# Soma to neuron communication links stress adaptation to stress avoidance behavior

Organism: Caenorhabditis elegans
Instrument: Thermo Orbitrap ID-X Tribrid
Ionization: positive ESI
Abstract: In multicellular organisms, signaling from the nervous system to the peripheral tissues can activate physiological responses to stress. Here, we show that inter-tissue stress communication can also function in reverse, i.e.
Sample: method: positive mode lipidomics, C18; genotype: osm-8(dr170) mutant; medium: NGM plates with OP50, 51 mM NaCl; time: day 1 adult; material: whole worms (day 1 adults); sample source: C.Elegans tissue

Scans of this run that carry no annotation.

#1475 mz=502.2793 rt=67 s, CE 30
88.112:100

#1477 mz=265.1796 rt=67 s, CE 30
114.093:84 121.101:100 165.128:78 265.182:98

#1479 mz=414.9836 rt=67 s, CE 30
119.085:100 135.080:2

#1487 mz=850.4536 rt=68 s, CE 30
119.085:3 437.193:100

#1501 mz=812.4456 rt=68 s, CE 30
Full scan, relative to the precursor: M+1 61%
145.061:4 184.073:19 234.044:4 331.080:4 398.241:100 399.247:5 437.194:4 571.884:3

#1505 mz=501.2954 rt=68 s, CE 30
87.092:17 88.112:100

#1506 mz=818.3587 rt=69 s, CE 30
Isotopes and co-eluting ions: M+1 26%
113.059:100 119.086:3 133.064:3 135.080:2 173.096:14 184.073:13 305.154:3

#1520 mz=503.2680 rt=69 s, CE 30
88.112:100 89.115:14

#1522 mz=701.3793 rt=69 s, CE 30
184.073:100 219.976:17 279.765:17 287.175:30

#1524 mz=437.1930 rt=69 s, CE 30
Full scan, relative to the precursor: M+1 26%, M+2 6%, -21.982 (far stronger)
303.122:1 437.193:100

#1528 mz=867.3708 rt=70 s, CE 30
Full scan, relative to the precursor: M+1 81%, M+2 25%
184.074:9 240.260:3 437.192:21 453.167:100 454.173:7

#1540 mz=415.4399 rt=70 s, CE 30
119.085:100 120.089:6 135.080:2

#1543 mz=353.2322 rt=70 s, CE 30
50.490:77 66.489:82 68.246:99 69.274:81 79.397:100 87.519:79 123.080:99 215.132:95

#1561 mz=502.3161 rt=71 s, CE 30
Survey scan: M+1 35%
88.112:100

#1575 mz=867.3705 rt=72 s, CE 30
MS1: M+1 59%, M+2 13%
182.993:19 184.074:100 251.113:22 291.850:18 437.194:33 453.168:39 454.169:75 455.170:69 687.076:20

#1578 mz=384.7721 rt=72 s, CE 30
88.112:94 102.091:100 109.101:58 119.085:51 198.977:47 219.828:45 338.354:46

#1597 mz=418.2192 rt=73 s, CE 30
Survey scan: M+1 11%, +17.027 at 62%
119.085:100 120.089:92 121.092:26 122.096:2 135.080:2

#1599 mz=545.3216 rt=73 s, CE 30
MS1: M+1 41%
119.085:2 131.118:100

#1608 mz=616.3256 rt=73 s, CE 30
121.114:11 184.073:23 202.122:100 318.927:10

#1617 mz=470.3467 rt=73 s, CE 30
88.112:100 119.085:73 130.118:61 152.192:55 159.028:54 161.900:80 270.063:70 362.436:60 380.754:66

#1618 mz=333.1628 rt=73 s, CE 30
56.071:31 123.117:30 179.063:50 333.164:100

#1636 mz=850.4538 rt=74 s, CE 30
119.085:2 437.193:100

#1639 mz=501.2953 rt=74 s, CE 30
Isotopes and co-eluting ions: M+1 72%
87.092:20 88.112:100

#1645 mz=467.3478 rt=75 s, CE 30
60.990:40 67.898:39 88.112:79 89.060:51 135.113:48 147.938:37 166.160:68 184.170:100 386.275:76

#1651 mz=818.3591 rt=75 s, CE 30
113.060:49 119.085:49 184.073:100 686.355:20

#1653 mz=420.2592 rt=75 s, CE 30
97.064:100 148.468:63 164.086:63 371.476:75

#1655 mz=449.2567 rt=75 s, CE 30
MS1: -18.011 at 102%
53.276:38 72.382:43 80.120:36 90.155:34 113.060:100 116.024:37 177.329:37

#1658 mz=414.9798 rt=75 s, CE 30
119.085:100 135.080:3

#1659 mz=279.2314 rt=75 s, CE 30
88.930:16 129.054:17 149.023:100 195.080:19 279.233:35

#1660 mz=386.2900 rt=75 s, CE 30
88.112:19 175.016:24 231.078:13 275.069:9 331.131:100 356.141:8

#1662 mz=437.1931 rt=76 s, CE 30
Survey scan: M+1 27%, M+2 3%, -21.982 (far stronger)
303.122:1 437.193:100

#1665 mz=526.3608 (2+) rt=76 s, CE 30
123.117:12 128.107:4 166.159:4 202.107:8 284.187:8 302.195:4 334.729:7 375.768:17 376.267:5 385.271:7 467.348:4 485.284:7 526.360:100 567.359:5 585.376:7 668.450:3 868.550:38 869.557:17

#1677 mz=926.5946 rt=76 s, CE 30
123.117:12 184.073:84 184.170:51 216.123:25 260.148:16 268.093:10 298.201:14 543.328:16 763.134:11 859.224:10 926.599:100

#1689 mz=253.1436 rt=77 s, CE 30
50.015:71 107.086:77 111.080:100 123.116:89 197.119:85

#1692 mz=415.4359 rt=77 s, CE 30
119.085:100 120.089:5 135.080:2

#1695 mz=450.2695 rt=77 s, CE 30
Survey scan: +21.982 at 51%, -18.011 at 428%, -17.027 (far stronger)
63.679:45 88.112:100 131.114:41 154.255:42 244.747:53

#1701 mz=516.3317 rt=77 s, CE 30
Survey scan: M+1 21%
102.091:3 102.127:100

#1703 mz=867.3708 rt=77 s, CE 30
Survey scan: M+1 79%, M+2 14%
176.080:7 184.073:46 406.429:8 430.150:8 437.195:25 453.167:100 726.064:8

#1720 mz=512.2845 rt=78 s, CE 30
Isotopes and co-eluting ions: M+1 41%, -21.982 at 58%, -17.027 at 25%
88.112:100 111.081:69 170.134:64 183.877:71 489.237:65

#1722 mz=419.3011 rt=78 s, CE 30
59.061:80 88.112:71 120.089:100 399.816:71

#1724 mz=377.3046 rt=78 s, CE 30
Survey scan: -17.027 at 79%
55.054:54 71.048:54 89.981:48 97.065:88 99.044:100 112.122:49 257.072:65 364.223:54 377.310:91

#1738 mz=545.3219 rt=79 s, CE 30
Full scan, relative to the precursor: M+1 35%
131.118:100 232.143:6

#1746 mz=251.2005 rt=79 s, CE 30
65.032:45 111.081:52 123.080:95 175.884:54 251.198:100

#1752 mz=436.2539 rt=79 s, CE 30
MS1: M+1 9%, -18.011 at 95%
99.045:70 157.021:78 182.230:71 303.120:100

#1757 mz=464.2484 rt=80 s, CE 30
88.112:59 93.921:36 159.875:38 202.107:61 216.123:100

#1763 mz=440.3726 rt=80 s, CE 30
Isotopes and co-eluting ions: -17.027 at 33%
119.085:100 160.083:49 184.075:50 234.179:66 428.349:48

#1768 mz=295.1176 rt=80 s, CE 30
97.065:30 121.101:39 123.117:40 133.065:39 277.216:32 295.115:100

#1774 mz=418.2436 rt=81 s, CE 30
53.078:27 86.020:27 88.112:48 97.064:30 119.086:100 120.089:98

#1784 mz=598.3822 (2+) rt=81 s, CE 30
131.159:11 184.170:28 447.789:28 548.340:27 548.840:16 598.382:100 662.506:11 729.429:11 827.677:10 912.512:13 1012.592:21 1013.601:11 1020.201:11

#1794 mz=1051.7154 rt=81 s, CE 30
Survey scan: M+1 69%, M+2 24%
116.858:5 123.117:5 195.966:4 202.108:6 250.885:6 385.269:17 427.255:4 467.349:12 585.375:7 668.455:7 668.686:5 750.522:10 868.545:6 1051.713:100

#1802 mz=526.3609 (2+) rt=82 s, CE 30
123.117:14 128.107:5 184.169:4 202.107:10 284.185:6 334.728:6 335.228:5 375.765:17 376.270:9 385.269:11 434.780:4 467.343:5 485.284:6 526.361:100 567.364:4 585.376:7 868.552:34 869.558:15

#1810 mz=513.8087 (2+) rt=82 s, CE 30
116.108:15 119.086:15 123.117:55 184.171:17 202.108:23 216.122:47 284.186:14 334.730:31 356.703:22 357.205:13 360.165:29 406.751:43 407.250:23 463.764:20 513.808:100 585.374:22 729.423:19 843.438:20

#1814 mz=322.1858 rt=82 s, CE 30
159.080:100 161.795:89 228.807:84 249.280:92

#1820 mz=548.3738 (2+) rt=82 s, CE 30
184.170:14 217.168:11 283.974:13 397.780:17 460.633:15 482.065:13 498.834:16 548.374:100 912.577:29 913.573:21 1040.174:12

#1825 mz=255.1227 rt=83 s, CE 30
70.063:43 97.064:41 109.101:41 111.044:100 136.110:38 167.107:72 172.893:36 182.059:41 191.108:62 220.974:36 237.185:56

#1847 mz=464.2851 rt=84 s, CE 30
55.961:82 88.866:96 97.064:100

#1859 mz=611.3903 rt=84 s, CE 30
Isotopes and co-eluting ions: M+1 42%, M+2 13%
83.867:5 84.081:9 100.020:7 166.159:7 202.108:17 246.135:8 292.929:7 529.311:37 611.392:100

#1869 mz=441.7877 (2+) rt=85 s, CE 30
102.091:100 119.085:6 123.117:49 128.107:5 159.065:7 202.107:26 216.123:77 234.178:14 284.186:17 334.727:64 335.229:18 441.788:89 485.286:14 585.374:31 586.378:8 628.417:5 699.404:35 700.410:10

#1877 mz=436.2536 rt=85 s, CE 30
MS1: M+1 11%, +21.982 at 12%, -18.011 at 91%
75.931:47 94.949:48 99.044:100 113.060:73 144.098:51 432.689:54

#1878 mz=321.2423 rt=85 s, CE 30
144.989:100

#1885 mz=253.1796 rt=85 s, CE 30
109.102:100 123.116:56 135.118:55 253.178:68

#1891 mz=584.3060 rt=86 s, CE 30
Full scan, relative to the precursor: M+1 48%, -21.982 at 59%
202.108:83 225.114:100 260.291:69 282.046:78 329.887:78 467.833:72

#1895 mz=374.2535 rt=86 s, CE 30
67.081:44 74.097:56 88.112:100 109.064:55 109.102:59 169.085:46 171.102:55 187.857:54 249.975:51

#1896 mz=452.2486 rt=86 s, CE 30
64.035:77 88.112:100 89.059:91

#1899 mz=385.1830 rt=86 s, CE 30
88.112:100 95.086:68 102.091:66 109.065:59 123.042:66 133.882:55

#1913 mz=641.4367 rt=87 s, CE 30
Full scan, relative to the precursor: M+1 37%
86.929:24 102.091:75 149.117:25 184.074:48 286.268:25 450.500:26 456.027:29 634.526:32 641.437:100

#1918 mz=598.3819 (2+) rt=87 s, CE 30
138.083:18 184.169:29 192.593:18 319.736:15 326.299:14 447.787:29 548.338:29 548.837:42 598.381:100 637.205:18

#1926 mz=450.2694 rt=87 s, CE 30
74.096:54 88.112:100 113.060:51 119.085:92 123.080:55 135.080:54 317.211:44

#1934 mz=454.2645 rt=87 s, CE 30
88.112:100 172.151:51 184.074:71 185.805:51 310.335:56 340.932:59

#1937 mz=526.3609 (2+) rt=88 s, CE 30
123.117:13 184.169:13 202.106:9 284.185:6 302.195:5 334.728:13 375.767:25 376.269:11 385.270:5 476.317:14 476.819:6 485.285:7 526.361:100 567.360:5 585.373:7 768.453:5 868.551:25 869.556:12

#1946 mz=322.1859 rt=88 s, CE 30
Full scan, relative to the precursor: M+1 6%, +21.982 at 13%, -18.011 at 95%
60.156:85 107.796:87 114.181:87 123.961:90 126.609:86 153.515:97 174.849:86 176.642:81 237.677:100

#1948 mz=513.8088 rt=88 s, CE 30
88.112:75 100.112:84 119.086:40 123.117:82 132.961:35 148.120:35 159.066:54 184.170:43 202.109:36 216.123:100 285.184:31 334.727:60 346.152:48 360.167:49 406.747:91 407.252:68 463.760:37 513.806:56

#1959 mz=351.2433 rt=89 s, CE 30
102.091:100 123.116:67 193.139:81 202.109:52 270.999:54 336.334:37

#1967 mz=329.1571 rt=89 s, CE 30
89.943:51 109.100:63 123.042:56 209.096:100 318.053:57
